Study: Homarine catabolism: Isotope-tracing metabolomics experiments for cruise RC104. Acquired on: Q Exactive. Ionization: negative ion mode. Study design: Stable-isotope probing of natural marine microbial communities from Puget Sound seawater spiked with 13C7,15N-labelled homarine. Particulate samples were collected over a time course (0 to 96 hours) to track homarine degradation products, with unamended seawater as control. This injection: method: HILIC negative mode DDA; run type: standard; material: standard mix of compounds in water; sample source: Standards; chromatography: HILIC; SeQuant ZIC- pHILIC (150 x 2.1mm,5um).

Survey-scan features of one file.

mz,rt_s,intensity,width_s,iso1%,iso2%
107.037,1007,1.7e4,22,-,-
135.030,1007,1.7e4,17,-,-
94.040,1007,1.7e4,14,-,-
151.061,1007,1.5e4,38,-,-
246.929,1007,1.4e4,20,-,-
118.003,1007,1.2e4,81,-,-
165.018,1007,1.2e4,15,-,-
115.014,1007,1.2e4,22,-,-
88.003,1007,1.1e4,13,-,-
196.062,1007,1.1e4,9,-,-
108.019,1008,5.2e4,18,-,-
65.997,1008,3.7e4,29,-,-
84.019,1008,1.6e4,17,-,-
203.093,1008,1.6e4,45,-,-
171.019,1008,1.4e4,14,-,-
67.029,1008,1.3e4,20,-,-
126.018,1008,1.2e4,14,-,-
94.037,1008,1.0e4,12,-,-
104.024,1009,2.0e4,29,-,-
95.060,1009,1.7e4,70,-,-
151.050,1009,1.6e4,66,-,-
157.051,1010,6.3e4,20,-,-
187.062,1010,3.6e4,21,-,-
166.061,1010,3.3e4,12,-,-
135.055,1010,2.9e4,20,-,-
134.071,1010,2.8e4,25,-,-
150.030,1010,2.8e4,26,-,-
164.082,1010,2.6e4,6,-,-
69.008,1010,2.3e4,10,-,-
160.062,1010,2.0e4,21,-,-
137.046,1010,2.0e4,56,-,-
147.030,1010,1.9e4,29,-,-
205.073,1010,1.9e4,29,-,-
142.040,1010,1.7e4,54,-,-
191.093,1010,1.6e4,10,-,-
200.093,1010,1.5e4,41,-,-
137.054,1010,1.3e4,13,-,-
228.927,1010,1.3e4,16,-,-
176.057,1010,1.3e4,10,-,-
176.046,1010,1.2e4,8,-,-
141.029,1010,1.1e4,47,-,-
217.050,1010,1.1e4,12,-,-
169.051,1010,1.1e4,16,-,-
121.028,1013,2.8e4,13,-,-
146.096,1013,1.7e4,50,-,-
210.078,1013,1.1e4,41,-,-
166.956,1013,1.1e4,12,-,-
304.887,1013,1.1e4,14,-,-
131.081,1014,6.2e4,22,-,-
193.072,1014,1.7e4,62,-,-
224.918,1014,1.0e4,15,-,-
162.030,1014,1.0e4,35,-,-
135.982,1015,1.1e4,19,-,-
95.975,1015,1.0e4,17,-,-
144.056,1017,3.8e4,48,-,-
89.013,1017,2.2e4,22,-,-
172.006,1017,1.8e4,23,-,-
126.030,1017,1.6e4,44,-,-
172.916,1017,1.2e4,13,-,-
121.003,1017,1.2e4,21,-,-
212.024,1018,1.2e4,8,-,-
286.918,1020,1.2e4,16,-,-
63.991,1020,1.1e4,10,-,-
112.998,1020,1.1e4,17,-,-
105.946,1020,1.0e4,13,-,-
165.077,1021,2.2e4,26,-,-
61.021,1021,1.1e4,8,-,-
92.032,1022,1.6e4,29,-,-
265.910,1022,1.5e4,25,-,-
185.082,1024,1.4e4,32,-,-
225.089,1024,1.4e4,26,-,-
240.937,1024,1.0e4,23,-,-
61.017,1025,6.3e4,9,-,-
212.132,1025,3.4e4,39,-,-
274.909,1025,1.6e4,43,-,-
157.010,1025,1.5e4,10,-,-
92.974,1025,1.3e4,43,-,-
166.956,1025,1.1e4,5,-,-
201.077,1026,2.0e4,23,-,-
174.078,1026,1.8e4,31,-,-
200.953,1026,1.7e4,30,-,-
158.071,1026,1.3e4,7,-,-
234.932,1026,1.0e4,23,-,-
66.008,1027,6.5e4,8,-,-
175.062,1027,5.8e4,47,-,-
211.279,1027,4.9e4,14,-,-
177.077,1027,3.6e4,31,-,-
202.073,1027,3.3e4,19,-,-
164.046,1027,3.2e4,9,-,-
108.055,1027,2.6e4,9,-,-
216.088,1027,2.6e4,19,-,-
135.030,1027,2.3e4,14,-,-
188.057,1027,2.2e4,26,-,-
151.061,1027,2.0e4,12,-,-
129.029,1027,1.8e4,24,-,-
61.026,1027,1.7e4,74,-,-
95.060,1027,1.7e4,15,-,-
228.088,1027,1.6e4,7,-,-
146.054,1027,1.5e4,15,-,-
147.030,1027,1.1e4,13,-,-
141.000,1028,6.8e4,92,-,-
212.018,1028,3.4e4,16,-,-
146.024,1030,3.3e4,19,-,-
162.959,1030,1.5e4,87,-,-
171.019,1030,1.3e4,19,-,-
121.028,1031,2.6e4,10,-,-
211.913,1031,1.8e4,9,-,-
212.025,1031,1.7e4,179,-,-
112.998,1031,1.2e4,18,-,-
114.985,1032,1.6e4,8,-,-
295.887,1032,1.4e4,19,-,-
160.948,1032,1.1e4,24,-,-
184.062,1034,2.1e4,47,-,-
262.901,1034,2.0e4,49,-,-
191.057,1034,1.7e4,68,-,-
149.054,1034,1.4e4,44,-,-
200.057,1034,1.4e4,26,-,-
94.038,1034,1.3e4,34,-,-
241.923,1034,1.0e4,10,-,-
156.056,1035,2.0e4,10,-,-
322.918,1035,1.4e4,43,-,-
273.925,1035,1.3e4,45,-,-
212.132,1036,3.4e4,12,-,-
257.947,1036,1.6e4,44,-,-
282.898,1036,1.1e4,11,-,-
76.987,1037,1.8e4,13,-,-
90.932,1037,1.1e4,34,-,-
356.894,1037,1.1e4,27,-,-
135.035,1039,1.3e4,9,-,-
107.037,1039,1.3e4,6,-,-
272.948,1039,1.2e4,6,-,-
114.055,1039,1.1e4,13,-,-
239.949,1039,1.1e4,13,-,-
212.873,1040,4.7e4,40,-,-
286.888,1040,1.1e4,21,-,-
211.280,1041,4.6e4,26,-,-
212.132,1041,3.2e4,16,-,-
121.028,1041,2.8e4,14,-,-
174.077,1041,1.1e4,10,-,-
212.018,1043,3.3e4,21,-,-
92.974,1043,1.4e4,8,-,-
61.036,1044,3.4e4,15,-,-
115.050,1044,1.6e4,63,-,-
252.955,1044,1.3e4,9,-,-
188.057,1044,1.0e4,13,-,-
94.003,1045,1.8e4,26,-,-
234.932,1045,1.6e4,21,-,-
166.956,1045,1.5e4,20,-,-
156.056,1045,1.4e4,17,-,-
128.034,1045,1.2e4,16,-,-
226.951,1047,1.6e4,96,-,-
270.941,1047,1.3e4,14,-,-
212.237,1048,2.8e4,13,-,-
212.123,1048,1.7e4,57,-,-
150.958,1049,4.0e4,68,-,-
118.003,1050,1.5e4,45,-,-
268.965,1052,1.6e4,85,-,-
356.894,1052,1.1e4,9,-,-
237.124,1053,1.7e4,83,-,-
250.906,1053,1.4e4,51,-,-
61.004,1053,1.2e4,20,-,-
211.067,1053,1.1e4,9,-,-
181.958,1054,1.2e4,9,-,-
136.939,1054,1.1e4,52,-,-
159.067,1056,6.7e4,9,-,-
228.088,1056,1.5e4,7,-,-
225.089,1056,1.3e4,9,-,-
134.046,1056,1.3e4,16,-,-
256.910,1056,1.3e4,11,-,-
151.050,1056,1.2e4,9,-,-
322.918,1056,1.1e4,12,-,-
61.020,1056,1.0e4,11,-,-
121.028,1057,3.8e4,30,-,-
293.176,1057,1.7e4,118,-,-
211.280,1059,4.4e4,5,-,-
212.026,1059,1.4e4,42,-,-
61.001,1060,1.9e4,13,-,-
116.019,1060,1.2e4,21,-,-
61.016,1061,5.5e4,8,-,-
220.916,1062,2.0e4,49,-,-
276.946,1062,1.5e4,21,-,-
264.943,1062,1.4e4,28,-,-
191.093,1064,1.1e4,6,-,-
211.917,1065,2.0e4,37,-,-
172.916,1065,1.4e4,53,-,-
115.004,1065,1.2e4,12,-,-
258.944,1066,1.6e4,68,-,-
295.899,1066,1.4e4,20,-,-
166.956,1066,1.3e4,22,-,-
250.947,1067,2.0e4,30,-,-
158.046,1067,1.3e4,24,-,-
99.007,1067,1.3e4,54,-,-
160.062,1069,1.4e4,25,-,-
121.051,1070,5.1e4,11,-,-
123.901,1070,1.7e4,18,-,-
274.909,1070,1.4e4,13,-,-
200.956,1070,1.3e4,44,-,-
283.880,1070,1.1e4,22,-,-
158.071,1070,1.0e4,11,-,-
61.017,1071,6.0e4,7,-,-
